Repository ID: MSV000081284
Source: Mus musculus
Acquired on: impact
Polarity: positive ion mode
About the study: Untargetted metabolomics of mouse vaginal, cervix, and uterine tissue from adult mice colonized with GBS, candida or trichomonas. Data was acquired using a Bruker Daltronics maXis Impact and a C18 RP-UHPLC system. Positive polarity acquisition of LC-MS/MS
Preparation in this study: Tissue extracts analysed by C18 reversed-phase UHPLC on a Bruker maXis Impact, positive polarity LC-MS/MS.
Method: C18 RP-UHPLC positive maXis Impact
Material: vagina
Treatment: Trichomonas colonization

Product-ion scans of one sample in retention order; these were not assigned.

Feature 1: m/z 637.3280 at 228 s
637.3283: 483
513.2449: 47
512.2431: 153
470.2647: 81
469.2608: 229
346.1833: 34
345.1793: 206
344.1757: 1000
343.1683: 372

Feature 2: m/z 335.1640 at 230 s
303.1367: 117
285.1257: 373
258.1337: 148
257.1305: 1000
243.1148: 180
229.1356: 203
228.0909: 65
214.1230: 49
212.1089: 61
130.0662: 50

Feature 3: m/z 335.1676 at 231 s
303.1363: 80
286.1295: 95
285.1261: 677
258.1347: 134
257.1310: 1000
243.1153: 314
229.1352: 182
228.0916: 75
215.0830: 71
212.1085: 77

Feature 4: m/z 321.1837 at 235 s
233.1668: 95
196.0988: 246
178.0879: 365
168.1037: 702
151.0956: 96
150.0927: 1000
136.0769: 782
126.0924: 344
108.0818: 756
83.0866: 189

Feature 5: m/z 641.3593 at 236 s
484.2483: 245
322.1875: 188
321.1841: 1000
304.1767: 142
303.1728: 602
293.1892: 216
275.1787: 210
196.0989: 351
178.0876: 277
168.1033: 518

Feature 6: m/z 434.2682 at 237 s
434.2684: 1000
310.1868: 185
309.1841: 865
291.1746: 328
263.1776: 473
194.1068: 666
180.1042: 143
168.1034: 431
126.0929: 117
108.0811: 102

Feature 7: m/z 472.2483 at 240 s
469.2758: 40
348.1675: 51
347.1638: 193
345.1484: 82
304.1767: 45
303.1736: 200
181.1070: 133
180.1037: 1000
168.0670: 84
124.0766: 62

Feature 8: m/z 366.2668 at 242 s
366.2675: 1000
349.2534: 60
349.2035: 25
331.2404: 31
293.2318: 30
292.2309: 170
276.2354: 50
275.2232: 101
274.2193: 571
246.2240: 64

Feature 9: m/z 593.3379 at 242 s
593.3383: 1000
591.3223: 251
471.2723: 123
470.2680: 396
469.2590: 352
468.2532: 815
346.1871: 118
345.1833: 623
344.1759: 751
343.1689: 531

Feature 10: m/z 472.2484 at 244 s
469.2926: 54
348.1679: 48
347.1632: 193
345.1478: 106
303.1735: 132
181.1070: 117
180.1038: 1000
168.0676: 77
124.0766: 46

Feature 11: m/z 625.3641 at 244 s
623.0372: 257
622.0343: 1000
594.3420: 154
593.3388: 390
540.0109: 114
469.2577: 153
468.2538: 494
344.1761: 153
343.1685: 62
301.1577: 49

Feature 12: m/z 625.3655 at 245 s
623.0379: 265
622.0349: 1000
594.3421: 67
593.3398: 182
558.0204: 43
540.0117: 123
477.9929: 44
469.2582: 73
468.2547: 222
344.1757: 67

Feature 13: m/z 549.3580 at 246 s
549.3516: 91
547.3199: 42
532.3337: 73
502.3206: 49
390.2970: 52
389.2926: 277
388.2890: 1000
323.1859: 39
162.0769: 80
144.0672: 40

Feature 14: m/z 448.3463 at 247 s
432.3413: 50
431.3400: 314
430.3362: 1000
273.2246: 36
161.1350: 32
128.0719: 151

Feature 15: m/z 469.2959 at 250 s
469.2949: 1000
467.2681: 334
466.2956: 54
466.2554: 63
449.2562: 52
345.1489: 103
142.0693: 81
141.0675: 780
125.0974: 50
121.1014: 49

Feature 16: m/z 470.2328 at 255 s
467.2696: 52
347.1584: 45
346.1510: 234
345.1480: 1000
180.1037: 42
141.0672: 50

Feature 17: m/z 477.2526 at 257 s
477.2547: 1000
475.3253: 683
475.2769: 721
475.2374: 515
399.2192: 464
381.2106: 608
363.1984: 382
339.2006: 442
331.1628: 478
180.1036: 467

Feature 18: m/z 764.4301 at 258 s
764.4301: 42
462.2548: 45
461.2522: 283
460.2490: 1000
305.1897: 65
181.1074: 96
180.1039: 763
168.0673: 42

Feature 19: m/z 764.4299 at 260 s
764.4303: 37
462.2548: 46
461.2524: 295
460.2493: 1000
305.1898: 57
181.1070: 94
180.1040: 797
168.0676: 41

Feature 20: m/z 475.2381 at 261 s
399.3500: 49
398.3466: 316
381.3390: 153
380.3354: 1000
185.0988: 36

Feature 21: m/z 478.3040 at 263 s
478.3042: 344
399.3499: 102
398.3468: 322
382.3429: 39
381.3390: 323
380.3359: 1000

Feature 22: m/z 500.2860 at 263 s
500.2862: 1000
498.3240: 24
382.3420: 27
381.3387: 186
380.3357: 646
261.1132: 28

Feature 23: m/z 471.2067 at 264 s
310.1554: 234
309.1526: 1000
277.1261: 143
267.1049: 166
235.0783: 264
162.0694: 311
161.0618: 213
137.0612: 232
133.0663: 180
107.0505: 119

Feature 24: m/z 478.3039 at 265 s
478.3032: 355
399.3496: 108
398.3463: 315
383.3539: 78
382.3508: 337
381.3389: 305
380.3356: 1000

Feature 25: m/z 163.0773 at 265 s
106.0396: 37
105.0721: 44
105.0363: 1000
95.0507: 260
77.0398: 167

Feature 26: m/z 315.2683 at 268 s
257.1328: 62
256.1403: 40
229.1360: 83
213.2067: 128
212.2037: 1000
155.1452: 136

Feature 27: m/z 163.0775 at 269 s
106.0419: 49
105.0367: 1000
95.0507: 282
77.0398: 195

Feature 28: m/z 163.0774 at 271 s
106.0378: 66
105.0363: 1000
95.0508: 302
77.0399: 229

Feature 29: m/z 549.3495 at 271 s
549.3503: 364
426.2772: 100
425.2719: 244
424.2652: 173
301.1907: 217
300.1867: 1000
299.1794: 544

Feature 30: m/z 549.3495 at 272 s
549.3499: 310
426.2764: 77
425.2719: 224
424.2646: 130
389.2925: 59
388.2896: 240
301.1903: 215
300.1866: 1000
299.1792: 558
261.1127: 72

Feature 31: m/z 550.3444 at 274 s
550.3455: 617
532.3307: 118
427.2840: 248
426.2805: 1000
389.2929: 271
388.2896: 851
301.1945: 495
300.1866: 231
261.1122: 145
162.0782: 200

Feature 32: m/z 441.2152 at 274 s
441.2148: 1000
439.3093: 157
439.2313: 28
438.3053: 314
438.2550: 26
422.3078: 22
314.1941: 22
261.1109: 34
133.1022: 22
130.0666: 59

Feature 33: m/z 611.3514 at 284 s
611.3534: 81
305.1536: 96
301.1593: 88
294.1934: 196
293.1900: 946
275.1794: 438
180.1045: 234
169.1069: 106
168.1043: 1000
150.0935: 417

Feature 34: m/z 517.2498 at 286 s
397.2068: 348
379.1966: 394
351.2003: 518
283.1377: 324
245.1214: 725
237.1306: 442
199.1145: 547
185.0989: 1000
173.0988: 348
95.0509: 397

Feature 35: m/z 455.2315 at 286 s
455.2315: 1000
453.2910: 64
453.2541: 52
452.2766: 44
267.1245: 192
245.1427: 95
211.0977: 169
189.1149: 37
149.0990: 40
125.0977: 40

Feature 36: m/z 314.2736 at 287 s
173.1387: 40
172.1357: 445
155.1280: 74
154.1250: 736
143.1645: 89
142.1611: 1000
137.0977: 44
109.1028: 82
83.0867: 38

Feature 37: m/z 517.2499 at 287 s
397.2068: 357
379.1952: 454
351.2006: 519
245.1209: 684
237.1308: 450
223.1155: 322
199.1153: 520
185.0988: 1000
173.0986: 380
95.0504: 352

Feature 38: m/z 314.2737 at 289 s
314.2729: 71
296.2635: 143
278.2524: 57
173.1385: 56
172.1361: 566
155.1283: 92
154.1251: 1000
142.1613: 430
137.0979: 57
109.1026: 117

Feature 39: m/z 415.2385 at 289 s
415.2379: 451
230.1246: 177
227.1311: 597
189.1153: 476
171.1040: 321
153.0929: 124
125.0977: 1000
107.0871: 209
97.1025: 514
83.0872: 166

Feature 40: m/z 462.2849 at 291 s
462.2843: 831
422.2608: 79
421.2657: 321
420.2626: 1000
403.2548: 105
402.2516: 405
387.2788: 100
386.2745: 381
368.2639: 79
356.2463: 201

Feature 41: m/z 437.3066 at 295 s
437.3069: 821
435.2774: 259
435.2426: 122
142.0699: 67
141.0679: 1000
125.0979: 60
97.1020: 31

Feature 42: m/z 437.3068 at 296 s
437.3075: 682
435.2773: 498
434.2719: 34
149.0995: 33
142.0715: 75
141.0679: 1000
125.0979: 63
123.0571: 66
97.1031: 44
95.0864: 36

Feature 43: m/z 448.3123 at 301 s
355.2686: 483
337.2582: 298
325.2579: 266
310.2668: 261
309.2629: 1000
161.1357: 184
159.1197: 219
149.1351: 197
147.1198: 329
145.1035: 491

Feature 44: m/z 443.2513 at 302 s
443.2498: 708
407.2267: 730
389.2181: 860
379.2335: 490
325.2569: 552
211.1146: 560
145.1038: 463
133.1034: 534
121.1035: 458
95.0503: 1000

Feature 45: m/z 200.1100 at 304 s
200.1105: 271
185.0838: 71
167.0762: 31
128.0639: 31
110.0561: 55
109.0536: 1000
108.0458: 220
107.0751: 140
106.0666: 215
80.0512: 60

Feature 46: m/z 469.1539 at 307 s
469.1539: 1000
467.3077: 171
467.2666: 201
172.1360: 104
159.1209: 68
147.1190: 66
145.1036: 78
135.0832: 67
133.1032: 90
128.1451: 101

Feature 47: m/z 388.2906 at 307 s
371.2656: 261
353.2503: 378
351.3121: 366
350.3109: 295
326.2615: 277
325.2576: 1000
147.1194: 679
145.1031: 426
135.1188: 256
107.0868: 229

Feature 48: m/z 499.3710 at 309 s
499.3721: 547
497.3634: 202
497.3232: 250
497.2848: 260
388.2909: 213
189.1317: 170
163.1135: 177
149.0985: 287
112.0880: 1000
70.0664: 767

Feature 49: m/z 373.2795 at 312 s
359.2991: 770
355.2682: 353
195.1400: 388
163.1505: 473
149.1346: 849
135.1191: 1000
121.1029: 506
109.1027: 583
107.0869: 378
95.0875: 451

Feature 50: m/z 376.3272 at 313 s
359.3007: 839
249.1895: 306
195.1417: 496
163.1508: 559
149.1347: 1000
135.1188: 942
121.1032: 614
109.1027: 552
107.0876: 408
95.0871: 513

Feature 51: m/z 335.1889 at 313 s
335.1881: 1000
333.2084: 43
333.1729: 43
135.1221: 33
131.0862: 40
121.1028: 33
119.0865: 41
107.0875: 51
105.0722: 36
93.0717: 46

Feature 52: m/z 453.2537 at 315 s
453.2531: 1000
451.2741: 197
415.3118: 75
414.3083: 163
399.3323: 178
339.2735: 107
263.0857: 162
161.1352: 84
159.1183: 78
135.1199: 84

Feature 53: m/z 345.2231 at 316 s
345.2234: 408
286.2051: 160
285.2019: 1000
284.2062: 420
219.0802: 228
206.0723: 188
184.0788: 144
161.0738: 104
147.0585: 187
146.0625: 316

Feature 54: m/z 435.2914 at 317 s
435.2866: 665
433.2626: 239
417.2798: 80
381.2838: 90
353.2910: 97
139.0525: 1000
137.0486: 78
125.0982: 90
121.0408: 155
109.1032: 79

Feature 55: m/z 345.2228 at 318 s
345.2228: 385
286.2047: 167
285.2018: 1000
284.2058: 495
219.0797: 240
206.0718: 174
184.0781: 132
161.0738: 137
147.0589: 180
146.0621: 354

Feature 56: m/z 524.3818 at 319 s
524.3819: 852
522.3589: 57
521.3519: 92
521.2797: 44
508.3785: 61
507.3750: 364
506.3710: 1000

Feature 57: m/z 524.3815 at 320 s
524.3802: 788
522.3581: 321
521.3547: 416
521.2861: 252
508.3808: 105
507.3749: 384
506.3713: 1000
145.1041: 87
137.0625: 256
133.1034: 82

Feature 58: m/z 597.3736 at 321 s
597.3693: 99
595.3575: 75
305.1904: 76
181.1086: 111
180.1051: 1000

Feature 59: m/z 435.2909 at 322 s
435.2894: 611
433.2624: 226
417.2778: 68
147.1191: 50
141.1291: 47
140.0560: 64
139.0527: 1000
138.0526: 50
137.0481: 668
121.0415: 156

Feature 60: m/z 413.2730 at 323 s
413.2735: 1000
411.2792: 562
410.2657: 26
209.1216: 23
159.1203: 25
147.1186: 19
145.1036: 21
121.1036: 20
118.0891: 19
109.1038: 24

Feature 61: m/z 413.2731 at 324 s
413.2743: 940
411.2787: 1000
410.2667: 38
209.1201: 43
161.1361: 31
159.1212: 49
147.1194: 31
135.1196: 38
133.1040: 36
121.1023: 38

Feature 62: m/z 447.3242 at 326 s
447.3275: 1000
430.3117: 217
429.3075: 556
413.3123: 116
412.3007: 102
411.2964: 275
393.2856: 175
287.2015: 78
286.1966: 162
269.1936: 71

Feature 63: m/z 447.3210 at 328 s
447.3275: 648
445.2975: 231
444.3000: 273
430.3111: 330
429.3070: 1000
412.2998: 191
411.2960: 583
393.2861: 334
286.1974: 381
269.1947: 173

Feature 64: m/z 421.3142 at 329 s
403.3029: 1000
273.1898: 487
245.1943: 436
180.1044: 312
175.0777: 425
163.0780: 356
151.0774: 332
147.0833: 539
131.1203: 302
114.0932: 452

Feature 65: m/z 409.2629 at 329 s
409.2629: 1000
407.2472: 165
358.2866: 72
357.2853: 183
175.1512: 61
161.1360: 72
149.1357: 61
147.1201: 56
133.1040: 76
109.1033: 80

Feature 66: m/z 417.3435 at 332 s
415.3096: 1000
381.3213: 279
357.2854: 530
211.1524: 250
161.1362: 283
159.1201: 211
147.1197: 415
135.1192: 245
133.1032: 237
109.1033: 278

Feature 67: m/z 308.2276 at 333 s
290.2152: 105
227.1833: 89
186.1297: 126
149.1353: 113
147.1205: 84
145.1042: 406
134.0990: 1000
133.1042: 87
109.1025: 129
105.0712: 95

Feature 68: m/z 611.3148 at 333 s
611.3143: 1000
609.3467: 30
438.2239: 22
437.2223: 104
424.2099: 45
423.2064: 185
227.1321: 30
211.0977: 57
197.0831: 25
189.1151: 18

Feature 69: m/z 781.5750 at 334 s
392.2957: 144
391.2922: 498
374.2845: 281
373.2813: 1000
356.2734: 203
355.2702: 751
338.2625: 44
337.2592: 162
310.2672: 99
309.2638: 401

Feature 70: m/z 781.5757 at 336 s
392.2954: 135
391.2921: 479
374.2845: 282
373.2812: 1000
356.2734: 214
355.2702: 787
338.2626: 46
337.2592: 172
310.2671: 103
309.2638: 430

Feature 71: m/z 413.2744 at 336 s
413.2744: 1000
411.2298: 16
401.7629: 30
401.2592: 15
392.7562: 24
392.2538: 13
356.2746: 9
355.2704: 27
309.2642: 12
145.1036: 10

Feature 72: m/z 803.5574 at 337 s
605.9100: 56
605.4083: 58
431.2850: 34
415.2807: 41
414.2778: 271
413.2743: 1000
412.2617: 37
411.2588: 125
410.2663: 38
373.2807: 35

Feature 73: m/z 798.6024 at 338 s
414.2781: 122
413.2743: 1000
411.2587: 537
392.2951: 166
391.2918: 606
389.2761: 127
374.2844: 136
373.2809: 499
371.2648: 157
355.2704: 221

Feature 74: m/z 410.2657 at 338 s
373.2802: 231
356.2725: 195
355.2701: 906
337.2598: 276
310.2668: 256
309.2638: 1000
215.1838: 176
199.1520: 177
149.1351: 179
145.1036: 399

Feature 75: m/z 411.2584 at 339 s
411.2585: 1000
409.2622: 17
355.2689: 10
327.2680: 10
326.2628: 12
325.2599: 23
309.2643: 15
199.1524: 10
147.1189: 25
145.1041: 15

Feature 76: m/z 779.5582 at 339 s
390.2796: 50
389.2763: 183
373.2776: 85
372.2688: 274
371.2655: 1000
355.2695: 51
354.2579: 38
353.2544: 141
326.2625: 75
325.2591: 300

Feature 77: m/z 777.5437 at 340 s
390.2794: 47
389.2762: 172
373.2751: 54
372.2685: 276
371.2652: 1000
354.2573: 38
353.2542: 139
335.2431: 32
326.2621: 74
325.2589: 300

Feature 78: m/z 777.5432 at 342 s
390.2806: 40
389.2759: 177
373.2788: 144
372.2684: 252
371.2653: 1000
355.2696: 138
354.2576: 33
353.2542: 141
326.2622: 76
325.2587: 295

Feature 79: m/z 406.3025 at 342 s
372.2664: 167
371.2651: 602
353.2548: 351
335.2432: 191
326.2623: 210
325.2595: 1000
307.2472: 152
213.1680: 131
147.1197: 410
145.1040: 195

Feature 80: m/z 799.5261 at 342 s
413.2726: 135
412.2620: 257
411.2581: 1000
389.2759: 33
371.2648: 47

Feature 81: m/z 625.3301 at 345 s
625.3309: 305
623.0435: 263
622.0398: 1000
558.0276: 40
540.0153: 122
477.9973: 49
437.2230: 90

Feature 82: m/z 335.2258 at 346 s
335.2260: 1000
333.2101: 42
294.2499: 44
247.0894: 98
229.0782: 30
195.1033: 52
151.0781: 29
133.1027: 27
130.0679: 26
109.1030: 32

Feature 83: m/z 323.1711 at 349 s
323.1703: 138
189.0939: 138
177.0929: 309
176.0867: 1000
175.0793: 155
161.0633: 698
151.0786: 571
133.0675: 456
107.0505: 210
105.0716: 160

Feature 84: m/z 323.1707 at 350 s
323.1682: 133
189.0949: 155
177.0939: 305
176.0863: 1000
161.0631: 784
151.0776: 542
146.0762: 145
133.0671: 504
107.0513: 212
105.0717: 162

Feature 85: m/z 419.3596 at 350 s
417.2688: 601
383.3397: 1000
161.1366: 571
159.1200: 667
145.1043: 522
135.1202: 672
133.1039: 582
121.1023: 607
119.0881: 513
109.1029: 613

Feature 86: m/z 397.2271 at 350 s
397.2265: 1000
395.2480: 167
199.1500: 145
159.1186: 173
147.1198: 152
145.1040: 142
133.1036: 161
131.0874: 125
121.1033: 203
95.0880: 177

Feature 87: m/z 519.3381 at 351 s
519.3387: 1000
517.3925: 749
517.3253: 618
516.3790: 128
516.3316: 74
487.3851: 81
467.2739: 90
184.0774: 105
135.1195: 55
125.0981: 81

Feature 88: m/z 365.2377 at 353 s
365.2370: 1000
363.2619: 155
363.2220: 149
307.2889: 135
306.2850: 364
249.1494: 490
193.1281: 151
135.1192: 129
133.1041: 112
109.1036: 143

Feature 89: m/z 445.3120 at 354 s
445.3139: 1000
443.2973: 125
443.2511: 76
428.3232: 123
151.0784: 77
149.0984: 64
147.1194: 83
135.1201: 69
133.1041: 68
121.1045: 85

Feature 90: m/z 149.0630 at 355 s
149.0633: 195
106.0400: 66
105.0370: 1000
95.0512: 287
77.0407: 213

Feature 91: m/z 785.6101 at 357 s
375.2975: 35
373.2824: 76
359.2936: 33
358.2905: 278
357.2873: 1000
356.2749: 49
355.2715: 127
339.2762: 80
337.2603: 38

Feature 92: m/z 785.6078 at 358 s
375.2957: 35
374.2858: 54
373.2821: 128
359.2934: 38
358.2899: 276
357.2868: 1000
356.2746: 95
355.2709: 232
339.2747: 78
337.2597: 74

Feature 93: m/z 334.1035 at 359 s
215.0275: 41
197.0163: 36
150.0665: 101
149.0629: 1000
105.0356: 332

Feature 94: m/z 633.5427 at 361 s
337.1117: 332
300.2696: 158
299.2641: 839
282.2566: 232
281.2537: 1000
263.2426: 593
245.2313: 398
149.0626: 226
111.1187: 159
97.1031: 202

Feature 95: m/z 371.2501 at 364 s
371.2518: 549
369.2666: 156
189.1160: 302
171.1057: 347
127.1135: 348
125.0986: 1000
109.1036: 188
107.0878: 370
97.1028: 888
83.0867: 315

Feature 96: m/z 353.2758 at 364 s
261.2271: 1000
163.1516: 384
149.1359: 480
135.1201: 658
131.0879: 360
121.1036: 644
107.0884: 578
95.0875: 535
93.0725: 610
81.0723: 449

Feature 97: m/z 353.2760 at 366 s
261.2260: 1000
233.0828: 546
163.1523: 392
149.1352: 490
135.1198: 621
131.0881: 418
121.1038: 695
107.0878: 740
95.0876: 620
93.0714: 474

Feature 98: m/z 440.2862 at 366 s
437.2958: 233
300.2680: 302
299.2636: 1000
155.0128: 594
149.0991: 331
135.1196: 355
133.1040: 245
123.1186: 233
109.1033: 308
95.0874: 281

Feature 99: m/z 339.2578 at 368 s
339.2586: 1000
337.2417: 297
337.1116: 224
261.1036: 24
149.0621: 26
125.0989: 24
121.1038: 30
109.1026: 55
95.0876: 39
93.0725: 59

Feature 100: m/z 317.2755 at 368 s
149.0625: 1000
147.1201: 344
141.1308: 348
133.1038: 376
123.1187: 415
109.1035: 772
107.0876: 344
97.1031: 382
95.0876: 805
81.0716: 669

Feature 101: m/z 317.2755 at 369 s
149.0625: 1000
147.1209: 257
133.1038: 352
123.1189: 254
121.1032: 223
109.1029: 517
107.0872: 249
105.0355: 421
95.0877: 674
81.0712: 450

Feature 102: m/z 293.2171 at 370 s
293.2170: 530
278.2163: 121
223.1383: 145
163.1155: 265
151.1155: 1000
149.0984: 201
119.0867: 124
95.0875: 115
95.0513: 525
81.0724: 117

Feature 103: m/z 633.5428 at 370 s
631.4064: 404
631.3596: 424
630.4044: 179
299.2644: 1000
281.2549: 715
263.2424: 359
253.2584: 203
245.2325: 238
227.1324: 252
155.1465: 272

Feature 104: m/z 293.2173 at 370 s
293.2164: 349
163.1154: 85
152.1177: 58
151.1151: 1000
149.0996: 70
131.0884: 56
95.0510: 313
93.0723: 59
91.0565: 56
81.0349: 78

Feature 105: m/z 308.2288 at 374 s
293.2172: 52
290.2178: 163
262.2218: 111
193.1458: 85
192.1423: 1000
178.1277: 61
165.1134: 63
164.1107: 799
138.1299: 45
107.0882: 49

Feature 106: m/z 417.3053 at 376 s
415.3107: 652
414.2724: 112
237.2255: 92
159.1204: 99
147.1214: 102
145.1040: 97
135.0835: 160
134.0710: 131
133.0677: 1000
107.0879: 147

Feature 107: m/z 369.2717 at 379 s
277.2220: 588
249.2280: 203
165.1310: 311
151.1150: 1000
147.1203: 218
133.1040: 285
107.0880: 267
95.0517: 269
93.0721: 244
81.0354: 235

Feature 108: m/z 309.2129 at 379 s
194.1294: 119
193.1268: 1000
179.1115: 52
123.0462: 128

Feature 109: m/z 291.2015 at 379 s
194.1292: 130
193.1267: 1000
179.1466: 167
179.1117: 110
165.0938: 119
151.1149: 204
141.0940: 228
131.0880: 122
123.0462: 270
105.0715: 131

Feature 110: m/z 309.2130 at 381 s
291.2032: 57
263.2060: 53
245.1963: 47
194.1306: 106
193.1265: 945
179.1102: 112
168.1407: 67
166.0983: 94
165.0946: 1000
123.0470: 119

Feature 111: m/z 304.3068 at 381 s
304.3069: 557
288.2027: 687
262.2232: 122
260.2061: 564
242.1971: 91
213.2441: 123
212.2426: 807
165.0982: 99
105.0364: 97
91.0568: 1000

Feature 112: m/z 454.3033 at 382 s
314.2845: 292
313.2804: 1000
282.2857: 144
165.0951: 47
155.0135: 240
135.1205: 54
133.1038: 45
109.1038: 53
98.9859: 55
95.0871: 69

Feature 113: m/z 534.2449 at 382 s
532.3788: 39
531.3749: 96
351.1528: 33
193.0904: 99
150.0665: 117
149.0630: 1000
113.0622: 36
105.0357: 79

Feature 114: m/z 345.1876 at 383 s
345.1875: 1000
299.3206: 66
298.3191: 184
289.1258: 617
233.0590: 164
215.0492: 141
137.0624: 289
133.1051: 90
109.1042: 76
97.1064: 60

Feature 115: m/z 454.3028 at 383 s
451.2409: 107
314.2844: 193
313.2807: 1000
282.2858: 149
165.0950: 114
155.0131: 282
133.1043: 93
109.1037: 94
107.0882: 89
98.9857: 126

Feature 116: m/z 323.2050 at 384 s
251.0758: 88
223.0811: 134
211.0806: 64
195.0829: 90
167.0896: 57
155.0122: 106
137.0027: 1000
109.0077: 119
107.0882: 46
95.0882: 42

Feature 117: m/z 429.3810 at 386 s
427.2946: 176
280.2713: 133
203.1486: 97
189.1308: 469
175.1158: 120
149.0994: 1000
145.0635: 251
121.1036: 90
107.0874: 89
106.0524: 136

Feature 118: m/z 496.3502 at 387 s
496.3510: 164
493.3253: 45
478.3427: 46
313.2818: 40
185.0801: 63
184.0775: 1000
125.0021: 76
104.1093: 218
86.0990: 58
